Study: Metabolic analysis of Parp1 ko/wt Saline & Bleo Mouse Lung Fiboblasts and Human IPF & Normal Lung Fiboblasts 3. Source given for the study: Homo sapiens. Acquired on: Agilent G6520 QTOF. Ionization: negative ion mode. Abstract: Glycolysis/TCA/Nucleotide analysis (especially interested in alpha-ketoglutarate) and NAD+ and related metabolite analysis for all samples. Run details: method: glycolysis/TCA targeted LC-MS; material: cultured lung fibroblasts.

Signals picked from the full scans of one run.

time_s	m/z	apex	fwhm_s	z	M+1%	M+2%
261	889.566	5.8e3	20	-	-	-
262	867.536	5.3e3	22	-	-	-
263	279.233	5.6e5	18	1	19	-
263	843.536	4.8e3	20	1	57	-
264	888.561	2.3e4	22	-	-	-
264	351.220	9.0e3	17	1	22	-
264	1176.234	6.0e3	17	1	37	-
265	857.518	1.4e5	18	1	47	-
265	267.232	1.1e4	18	-	-	-
265	871.545	6.9e3	21	-	-	-
265	459.294	6.1e3	20	-	-	-
266	255.232	2.1e6	17	1	17	2
266	861.547	3.0e4	17	1	49	-
266	855.501	7.7e3	16	1	51	-
267	277.216	3.7e4	16	1	21	-
267	435.295	1.6e4	17	1	24	7
269	835.531	2.7e4	20	1	44	16
270	253.217	3.6e5	16	1	17	-
270	833.517	2.9e4	18	1	47	-
270	433.279	3.9e3	15	-	-	-
272	807.501	3.7e3	21	1	52	-
273	241.216	2.1e4	19	1	18	3
273	187.006	1.2e4	13	-	-	-
273	347.257	1.1e4	17	1	30	9
273	559.300	4.2e3	18	1	34	13
274	310.146	1.3e4	55	-	-	-
274	131.089	7.9e3	55	-	-	-
274	249.185	4.7e3	20	-	-	-
275	345.242	1.5e4	20	1	24	-
276	343.227	2.6e4	18	1	27	-
276	511.301	1.3e4	19	1	30	8
276	251.201	8.6e3	17	1	22	-
277	555.271	5.4e4	17	1	32	28
278	130.086	1.0e5	56	-	-	-
280	269.241	3.8e3	21	-	-	-
281	227.201	1.1e5	18	1	16	2
281	509.286	5.1e4	19	1	26	-
281	531.271	1.6e4	19	1	32	24
282	172.990	6.6e4	15	1	8	6
284	321.240	2.4e4	21	1	22	-
284	323.257	5.5e3	21	1	27	-
285	319.227	2.4e5	20	1	21	-
285	355.203	1.7e4	22	-	-	-
285	357.205	7.3e3	20	-	-	-
285	529.256	4.3e3	22	-	-	-
286	507.271	2.9e4	20	1	29	-
286	225.185	1.0e4	23	1	21	-
287	483.272	6.4e4	21	1	26	5
289	356.205	3.9e3	21	-	-	-
291	317.211	3.0e4	20	1	23	-
291	321.043	1.1e4	15	-	-	-
291	157.036	5.3e3	42	-	-	-
291	299.256	4.6e3	17	-	-	-
291	307.237	4.1e3	14	1	23	-
292	223.169	3.8e3	24	1	19	-
293	481.256	9.2e3	21	-	-	-
293	161.045	3.9e3	129	-	-	-
297	88.040	6.7e3	68	-	-	-
298	213.185	7.5e3	24	-	-	-
298	299.201	6.7e3	20	1	24	-
299	295.227	8.5e4	22	-	-	-
299	179.055	6.3e4	93	-	-	-
299	207.069	5.9e3	265	-	-	-
300	297.240	5.5e3	26	1	21	-
301	331.204	6.5e3	23	1	23	-
302	199.170	2.1e4	25	1	15	-
302	296.231	1.8e4	22	-	-	-
303	188.986	3.7e4	15	1	8	6
305	239.077	2.5e4	90	-	-	-
305	377.084	7.4e3	182	-	-	-
310	244.137	7.3e3	24	-	-	-
310	291.172	4.6e3	11	-	-	-
311	293.179	7.1e3	20	1	25	-
313	280.226	6.5e3	20	-	-	-
314	116.071	3.3e4	52	1	7	-
315	185.153	3.7e3	27	1	16	-
316	291.169	5.0e3	24	-	-	-
319	180.059	5.3e3	95	-	-	-
321	153.019	2.8e4	17	-	-	-
321	171.138	7.0e3	39	-	-	-
327	146.082	1.9e4	62	-	-	-
327	196.074	5.0e3	60	-	-	-
328	387.167	1.7e4	39	-	-	-
328	710.278	6.0e3	69	-	-	-
330	373.173	7.9e3	42	-	-	-
333	220.118	1.8e4	63	1	14	-
334	316.116	1.1e5	91	-	-	-
334	59.014	7.1e3	179	-	-	-
336	114.055	1.2e4	58	-	-	-
337	157.123	8.1e3	47	1	15	-
338	371.159	4.0e3	49	1	21	-
339	243.082	7.7e3	100	-	-	-
343	317.119	1.4e4	89	-	-	-
344	421.173	1.1e4	33	-	-	-
345	164.071	5.5e4	36	1	11	2
348	318.109	4.5e3	40	-	-	-
350	147.045	3.9e3	34	-	-	-
354	203.082	2.3e4	36	-	-	-
356	282.084	1.8e4	62	-	-	-
359	405.145	5.6e3	46	-	-	-
360	212.002	2.9e4	25	1	11	-
360	148.043	1.5e4	49	-	-	-
360	460.184	5.1e3	36	1	28	7
361	293.075	4.3e3	119	-	-	-
363	143.107	4.1e3	65	-	-	-
366	294.069	1.4e4	115	-	-	-
367	806.273	5.6e3	96	-	-	-
369	573.217	5.7e3	75	-	-	-
370	242.079	8.0e4	103	-	-	-
373	549.173	6.3e3	98	1	23	-
376	599.318	2.3e4	72	1	33	-
377	292.071	4.1e4	117	-	-	-
377	222.134	5.4e3	134	-	-	-
379	171.006	5.6e3	100	1	7	-
380	379.247	4.1e3	80	-	-	-
381	248.972	7.7e3	144	-	-	-
381	318.103	5.0e3	66	1	18	-
387	329.190	8.3e3	68	-	-	-
390	597.302	4.2e3	74	-	-	-
391	345.142	1.7e4	35	1	15	3
392	619.287	1.3e4	71	1	33	13
403	130.051	4.8e3	79	-	-	-
405	333.206	9.6e3	76	-	-	-
406	387.192	2.5e4	48	-	-	-
407	351.217	7.0e4	75	-	-	-
409	315.195	7.2e3	76	-	-	-
410	352.220	1.5e4	76	-	-	-
410	388.196	5.6e3	43	-	-	-
411	389.194	8.6e3	74	-	-	-
412	392.133	1.8e4	35	1	18	-
412	571.287	1.0e4	74	1	31	-
412	414.212	6.8e3	56	1	36	-
418	135.030	2.3e5	45	1	7	-
419	483.115	9.9e3	90	-	-	-
427	353.230	6.5e3	132	-	-	-
428	182.012	5.8e3	69	-	-	-
429	137.026	4.3e3	48	-	-	-
453	173.093	5.0e3	91	-	-	-
462	834.528	1.5e5	33	1	50	-
463	832.512	6.7e3	31	1	54	-
464	836.542	1.1e5	31	-	-	-
467	838.557	8.1e4	30	1	46	17
467	837.545	4.8e4	32	-	-	-
471	810.528	2.2e5	25	1	46	-
471	842.589	6.3e3	29	-	-	-
473	808.511	1.5e4	25	1	49	-
474	806.495	1.2e4	24	-	-	-
475	812.541	8.9e4	26	1	40	-
477	807.500	5.6e3	23	-	-	-
479	814.554	2.1e4	25	1	38	-
481	782.495	1.3e4	21	1	51	-
483	784.509	8.7e3	21	1	43	-
483	816.571	7.6e3	22	1	44	-
484	788.543	2.3e5	19	1	44	12
484	786.528	8.4e4	20	1	47	-
488	383.242	1.6e4	29	1	24	-
489	774.529	4.5e3	20	-	-	-
491	115.075	5.0e3	33	-	-	-
492	760.511	5.2e4	19	1	43	20
492	758.496	9.4e3	21	1	56	-
497	268.075	4.1e4	43	-	-	-
497	733.484	3.8e3	21	-	-	-
499	524.174	4.1e3	38	1	31	-
500	267.073	3.3e5	42	-	-	-
501	732.479	8.2e3	24	-	-	-
501	242.175	5.6e3	50	1	19	-
503	535.152	1.9e4	30	1	28	6
503	734.495	6.6e3	29	1	43	-
504	303.049	2.6e4	45	-	-	-
504	269.077	6.2e3	45	-	-	-
508	305.046	9.6e3	44	1	14	-
508	539.136	5.7e3	72	-	-	-
509	180.066	3.1e4	36	-	-	-
510	175.042	7.3e3	322	-	-	-
516	381.108	4.9e3	26	1	21	-
520	352.120	3.9e3	23	1	18	14
521	392.086	2.5e4	25	1	18	-
521	514.282	3.9e3	37	1	35	11
538	190.054	3.6e3	61	1	12	-
543	1124.621	4.2e3	30	-	-	-
544	1188.626	4.2e3	30	-	-	-
545	999.107	2.1e4	35	1	33	45
545	1186.627	6.0e3	30	2	75	-
545	1061.614	5.8e3	31	2	70	-
546	124.007	1.6e6	39	1	3	5
546	249.021	1.0e5	39	1	7	11
546	874.093	5.7e4	37	1	27	37
546	624.063	2.5e4	42	-	-	-
546	79.957	8.1e3	38	-	-	-
546	878.088	3.9e3	37	-	-	-
547	499.049	7.0e4	42	1	15	21
547	749.078	4.8e4	41	1	22	33
547	374.036	7.2e3	44	1	15	19
547	626.061	7.0e3	42	-	-	-
547	1187.626	7.0e3	30	-	-	-
547	1188.128	4.4e3	30	-	-	-
547	1125.620	4.2e3	29	-	-	-
548	1124.122	1.9e4	33	1	55	55
549	628.174	1.3e4	59	-	-	-
550	877.092	5.1e3	38	-	-	-
550	625.065	4.6e3	41	-	-	-
553	166.017	1.0e4	69	1	8	-
571	469.099	1.2e4	54	-	-	-
575	118.050	1.1e4	46	-	-	-
576	271.003	6.4e3	57	1	12	-
577	248.972	7.3e3	63	-	-	-
585	131.082	1.6e4	42	1	10	-
587	174.088	1.9e4	41	-	-	-
589	127.050	1.7e4	43	-	-	-
597	217.004	3.8e3	262	-	-	-
599	369.227	6.5e3	77	-	-	-
600	145.061	2.1e5	44	1	7	1
608	405.203	5.6e3	35	-	-	-
613	249.033	5.3e3	9	-	-	-
614	297.097	3.8e3	26	-	-	-
616	303.050	4.7e3	27	1	15	-
623	181.965	7.1e3	27	-	-	-
624	202.052	4.2e3	13	-	-	-
625	154.061	1.8e4	43	-	-	-
625	247.040	1.6e4	32	-	-	-
625	701.189	6.6e3	64	1	35	47
626	261.056	4.1e3	42	1	19	43
630	249.037	6.2e3	22	-	-	-
631	131.046	1.8e4	46	-	-	-
633	214.048	4.0e4	40	-	-	-
633	274.005	4.9e3	38	-	-	-
646	141.016	2.4e4	44	1	6	-
651	447.878	4.0e3	36	1	12	52
652	329.964	5.5e3	38	1	13	71
652	387.922	4.5e3	36	-	-	-
653	524.298	1.4e4	13	1	28	7
653	272.006	1.3e4	38	-	-	-
654	59.014	5.5e3	44	-	-	-
654	389.920	4.4e3	35	-	-	-
657	568.266	3.8e3	14	1	33	-
660	522.281	3.9e3	15	1	37	-
662	544.267	4.5e3	13	1	30	-
670	152.883	1.0e4	49	-	-	-
671	272.794	8.1e3	47	-	-	-
671	210.841	6.7e3	50	-	-	-
672	150.886	1.1e4	48	-	-	-
672	326.758	1.0e4	49	-	-	-
672	506.624	4.7e3	45	-	-	-
673	955.971	3.6e5	79	1	18	31
673	208.844	5.3e3	51	-	-	-
674	266.803	2.3e4	49	-	-	-
674	92.927	2.1e4	53	-	-	-
674	444.672	1.0e4	46	-	-	-
676	328.755	8.9e3	48	-	-	-
677	268.800	3.8e4	47	-	-	-
677	855.976	9.1e3	86	-	-	-
677	620.544	5.9e3	43	1	20	-
678	502.630	1.1e4	47	-	-	-
678	442.675	9.2e3	46	-	-	-
678	386.713	5.6e3	46	-	-	-
678	330.752	4.0e3	44	-	-	-
678	440.678	3.8e3	48	-	-	-
678	212.839	3.7e3	50	-	-	-
679	199.037	5.9e3	12	1	12	-
679	384.716	5.4e3	48	-	-	-
680	270.797	2.5e4	48	-	-	-
680	562.585	1.0e4	45	-	-	-
680	500.633	8.6e3	47	-	-	-
680	221.012	5.5e3	14	-	-	-
680	324.761	5.5e3	48	-	-	-
680	676.505	4.2e3	36	1	44	-
681	94.924	1.4e4	53	-	-	-
681	504.627	8.6e3	47	-	-	-
681	558.592	8.0e3	47	-	-	-
681	446.669	6.9e3	49	-	-	-
681	564.582	5.8e3	44	-	-	-
682	1010.025	2.9e4	15	1	24	-
682	560.589	1.2e4	45	-	-	-
682	622.541	4.2e3	39	-	-	-
683	794.419	8.6e3	43	1	25	95
683	792.423	7.0e3	36	-	-	-
683	618.547	6.2e3	41	-	-	-
683	798.414	5.3e3	36	-	-	-
683	187.041	4.2e3	12	-	-	-
684	218.103	4.3e4	8	1	10	-
684	146.982	2.2e4	16	1	4	34
684	678.502	4.7e3	37	-	-	-
685	128.035	1.4e4	16	-	-	-
685	189.040	1.3e4	7	1	10	-
691	201.037	2.0e4	5	1	8	-
692	89.024	7.0e3	18	-	-	-
693	171.027	1.7e4	28	1	6	-
693	338.936	6.5e3	43	-	-	-
694	417.034	4.4e3	21	-	-	-
695	420.938	5.2e3	42	-	-	-
695	335.032	3.7e3	23	-	-	-
696	116.972	3.1e4	86	-	-	-
698	118.969	1.1e4	84	-	-	-
699	502.940	4.5e3	43	1	18	-
699	282.975	3.8e3	63	-	-	-
700	340.934	4.3e3	37	-	-	-
700	666.941	3.8e3	50	-	-	-
701	362.980	1.8e4	65	-	-	-
703	364.978	6.0e3	62	-	-	-
703	446.980	4.6e3	61	1	14	-
703	584.942	4.0e3	49	-	-	-
704	185.025	4.1e3	19	-	-	-
708	280.977	1.1e4	72	-	-	-
709	444.982	1.3e4	63	-	-	-
711	608.986	8.0e3	56	-	-	-
712	526.985	9.9e3	59	1	17	36
712	470.030	4.6e3	56	1	25	-
712	198.974	4.1e3	73	-	-	-
712	797.019	3.9e3	26	-	-	-
713	633.030	1.2e4	57	1	23	-
713	715.029	8.1e3	55	-	-	-
713	306.025	5.2e3	64	-	-	-
715	59.014	4.6e4	106	-	-	-
715	551.029	1.8e4	60	-	-	-
716	387.024	4.9e4	67	1	12	-
716	469.027	2.8e4	62	-	-	-
716	690.985	5.9e3	57	-	-	-
717	305.022	5.2e4	75	-	-	-
718	141.016	2.6e5	103	1	5	-
725	223.019	2.7e4	95	-	-	-
736	427.017	5.0e3	84	-	-	-
736	656.992	3.6e3	69	-	-	-
737	492.988	3.8e3	75	1	19	-
738	574.990	4.2e3	75	-	-	-
748	345.014	7.9e3	101	-	-	-
750	135.029	3.9e3	35	-	-	-
753	410.985	4.9e3	99	-	-	-
761	175.042	1.1e4	94	-	-	-
764	328.983	3.9e3	129	-	-	-
766	451.088	7.6e3	34	1	23	8
770	327.045	4.3e3	17	1	15	-
771	245.042	2.9e4	18	1	8	-
775	195.050	3.9e3	19	-	-	-
779	207.068	5.1e3	96	-	-	-
782	217.002	4.4e3	616	-	-	-
789	308.097	4.5e3	16	1	20	-
794	347.023	3.8e3	13	-	-	-
797	142.998	3.3e4	25	1	6	-
798	226.012	1.7e4	20	-	-	-
798	208.985	1.6e4	25	1	9	37
798	129.019	1.2e4	19	-	-	-
799	228.005	9.9e3	22	-	-	-
799	115.003	7.3e3	18	1	7	-
799	111.008	5.9e3	21	1	11	-
799	190.035	4.7e3	21	-	-	-
800	173.008	2.8e4	24	1	10	-
800	57.035	4.6e3	21	-	-	-
801	175.024	8.6e4	19	1	7	2
801	226.996	7.6e4	20	-	-	-
801	99.008	2.2e4	21	-	-	-
801	112.987	1.4e4	23	-	-	-
801	181.009	5.7e3	38	-	-	-
802	151.025	4.5e4	30	1	7	-
802	228.993	2.6e4	20	-	-	-
802	191.020	7.3e3	21	-	-	-
802	87.008	3.6e3	17	-	-	-
809	324.092	1.2e4	15	1	13	4
818	246.981	4.8e3	54	-	-	-
824	145.097	4.1e3	40	-	-	-
841	176.983	4.4e3	70	1	12	-
842	248.972	5.4e3	72	-	-	-
848	211.970	1.0e4	19	1	8	39
849	191.985	3.7e3	17	-	-	-
850	236.014	1.1e4	17	-	-	-
850	189.988	1.0e4	18	-	-	-
850	388.971	5.1e3	15	-	-	-
851	175.029	6.9e3	19	-	-	-
852	115.003	1.1e4	18	1	8	-
852	114.019	4.1e3	17	-	-	-
853	154.011	2.8e4	18	1	6	-
853	331.012	2.6e4	14	1	11	-
853	309.030	2.2e4	13	1	12	-
853	486.031	1.2e4	11	1	17	-
853	442.067	1.1e4	11	1	13	-
853	214.032	7.7e3	17	-	-	-
853	663.031	6.8e3	11	1	20	8
853	88.040	6.7e3	16	-	-	-
853	641.050	5.2e3	11	-	-	-
853	464.048	5.2e3	12	1	19	-
853	508.013	4.9e3	13	1	19	-
854	132.029	2.6e5	16	1	5	1
854	287.049	7.1e4	13	1	11	3
857	167.020	3.0e4	14	-	-	-
861	345.026	1.4e4	10	1	10	-
861	500.046	5.7e3	9	1	19	-
862	323.046	1.7e4	13	1	12	-
863	301.064	3.4e4	13	1	13	3
865	645.448	7.8e3	39	1	40	-
865	514.062	6.1e3	12	1	21	-
869	128.034	4.3e4	17	1	7	1
870	146.045	3.9e5	17	1	6	1
870	315.080	6.7e4	15	1	13	-
870	168.027	5.1e4	23	1	6	-
870	359.043	2.7e4	16	1	15	-
870	528.077	9.9e3	14	1	21	-
870	228.048	7.4e3	22	-	-	-
870	550.060	6.5e3	15	1	20	-
871	337.061	3.7e4	15	1	12	3
871	204.004	1.5e4	25	1	10	38
871	250.030	6.7e3	23	1	10	-
